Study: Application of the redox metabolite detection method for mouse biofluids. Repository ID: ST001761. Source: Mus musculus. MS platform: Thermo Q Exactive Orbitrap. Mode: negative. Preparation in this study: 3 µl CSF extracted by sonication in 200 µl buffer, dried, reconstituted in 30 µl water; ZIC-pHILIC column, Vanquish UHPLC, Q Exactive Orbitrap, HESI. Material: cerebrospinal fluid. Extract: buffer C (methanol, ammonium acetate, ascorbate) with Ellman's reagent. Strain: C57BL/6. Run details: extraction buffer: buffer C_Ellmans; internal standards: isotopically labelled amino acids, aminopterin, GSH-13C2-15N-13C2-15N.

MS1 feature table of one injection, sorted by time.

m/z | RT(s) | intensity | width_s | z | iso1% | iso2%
343.970 | 417 | 1.5e5 | 3 | - | - | -
154.995 | 417 | 1.4e5 | 6 | - | - | -
165.998 | 417 | 1.3e5 | 6 | - | - | -
143.072 | 417 | 1.2e5 | 140 | - | - | -
372.959 | 417 | 1.2e5 | 3 | - | - | -
297.154 | 417 | 1.1e5 | 25 | - | - | -
294.000 | 417 | 9.8e4 | 6 | - | - | -
151.027 | 417 | 9.8e4 | 12 | - | - | -
286.920 | 418 | 2.7e5 | 71 | - | - | -
625.957 | 418 | 7.9e4 | 4 | - | - | -
352.993 | 418 | 5.9e4 | 3 | - | - | -
584.982 | 418 | 5.4e4 | 6 | - | - | -
322.983 | 418 | 5.2e4 | 4 | - | - | -
194.992 | 420 | 1.0e5 | 23 | - | - | -
200.174 | 420 | 6.1e4 | 74 | - | - | -
244.048 | 420 | 6.0e4 | 15 | - | - | -
116.036 | 420 | 5.8e4 | 32 | - | - | -
126.021 | 420 | 5.7e4 | 14 | - | - | -
179.990 | 421 | 4.9e4 | 45 | - | - | -
152.997 | 423 | 7.8e4 | 8 | - | - | -
213.187 | 423 | 5.9e4 | 23 | - | - | -
112.013 | 423 | 5.4e4 | 17 | - | - | -
166.055 | 424 | 1.6e5 | 21 | - | - | -
187.099 | 424 | 8.8e4 | 15 | - | - | -
84.009 | 424 | 8.0e4 | 24 | - | - | -
122.025 | 424 | 7.1e4 | 78 | - | - | -
197.979 | 424 | 6.0e4 | 9 | - | - | -
366.008 | 424 | 5.8e4 | 10 | - | - | -
229.988 | 426 | 1.0e6 | 3 | 1 | 12 | 9
87.009 | 426 | 6.1e5 | 9 | - | - | -
260.995 | 426 | 5.3e5 | 4 | 1 | 17 | 9
350.978 | 426 | 4.5e5 | 3 | - | - | -
276.990 | 426 | 3.3e5 | 4 | - | - | -
122.086 | 426 | 2.6e5 | 17 | - | - | -
273.979 | 426 | 2.4e5 | 3 | - | - | -
321.988 | 426 | 2.4e5 | 3 | 1 | 12 | -
275.015 | 426 | 1.9e5 | 4 | 1 | 12 | -
275.981 | 426 | 1.9e5 | 3 | - | - | -
303.977 | 426 | 1.7e5 | 4 | - | - | -
812.929 | 426 | 1.5e5 | 6 | - | - | -
261.982 | 426 | 1.3e5 | 3 | - | - | -
277.998 | 426 | 1.2e5 | 3 | - | - | -
228.014 | 426 | 1.1e5 | 4 | - | - | -
153.993 | 426 | 1.0e5 | 6 | - | - | -
196.980 | 426 | 1.0e5 | 4 | - | - | -
151.982 | 426 | 9.3e4 | 6 | - | - | -
398.959 | 426 | 9.3e4 | 4 | - | - | -
531.947 | 426 | 8.7e4 | 3 | - | - | -
520.967 | 426 | 8.5e4 | 3 | - | - | -
227.007 | 426 | 8.5e4 | 3 | - | - | -
87.886 | 426 | 7.8e4 | 4 | - | - | -
232.975 | 426 | 6.2e4 | 3 | - | - | -
408.050 | 426 | 6.1e4 | 4 | - | - | -
352.974 | 426 | 5.1e4 | 3 | - | - | -
458.904 | 427 | 2.2e5 | 51 | 1 | 23 | -
365.978 | 427 | 1.3e5 | 4 | 1 | 13 | -
415.011 | 427 | 9.4e4 | 18 | - | - | -
410.963 | 427 | 9.2e4 | 4 | - | - | -
116.072 | 427 | 1.3e5 | 18 | - | - | -
549.989 | 429 | 7.0e4 | 18 | - | - | -
145.015 | 429 | 5.0e5 | 17 | - | - | -
460.903 | 429 | 1.1e5 | 47 | - | - | -
162.042 | 429 | 1.0e5 | 24 | - | - | -
193.025 | 429 | 7.5e4 | 23 | - | - | -
213.003 | 429 | 6.4e4 | 23 | - | - | -
174.013 | 429 | 6.2e4 | 23 | - | - | -
295.886 | 429 | 6.0e4 | 48 | - | - | -
100.986 | 433 | 2.1e5 | 47 | - | - | -
86.000 | 435 | 9.6e4 | 33 | - | - | -
198.987 | 435 | 6.3e4 | 23 | - | - | -
118.015 | 435 | 6.2e4 | 23 | - | - | -
291.009 | 435 | 5.2e4 | 15 | - | - | -
135.030 | 436 | 5.0e5 | 51 | - | - | -
76.970 | 436 | 3.0e5 | 149 | - | - | -
130.015 | 436 | 2.8e5 | 63 | - | - | -
152.981 | 436 | 1.5e5 | 48 | - | - | -
322.999 | 436 | 1.5e5 | 12 | - | - | -
332.063 | 436 | 1.3e5 | 6 | - | - | -
128.997 | 436 | 1.1e5 | 117 | - | - | -
239.060 | 436 | 9.7e4 | 42 | - | - | -
129.056 | 436 | 9.1e4 | 116 | - | - | -
230.990 | 436 | 7.5e4 | 3 | - | - | -
135.946 | 436 | 7.5e4 | 23 | - | - | -
103.999 | 436 | 6.0e4 | 23 | - | - | -
92.022 | 436 | 5.9e4 | 56 | - | - | -
578.932 | 438 | 9.5e4 | 17 | 1 | 38 | -
72.993 | 438 | 8.5e4 | 23 | - | - | -
232.008 | 439 | 7.0e4 | 18 | - | - | -
219.032 | 441 | 5.5e5 | 15 | 1 | 10 | -
297.048 | 441 | 2.3e5 | 35 | 1 | 18 | -
218.036 | 441 | 1.3e5 | 14 | - | - | -
331.051 | 441 | 7.6e4 | 29 | - | - | -
323.043 | 442 | 6.7e4 | 16 | - | - | -
178.993 | 442 | 1.1e6 | 6 | - | - | -
184.961 | 442 | 1.0e6 | 6 | - | - | -
260.994 | 442 | 8.9e5 | 3 | 1 | 11 | 7
273.977 | 442 | 8.7e5 | 3 | - | - | -
275.980 | 442 | 7.8e5 | 3 | - | - | -
228.013 | 442 | 6.9e5 | 3 | - | - | -
275.014 | 442 | 6.8e5 | 3 | - | - | -
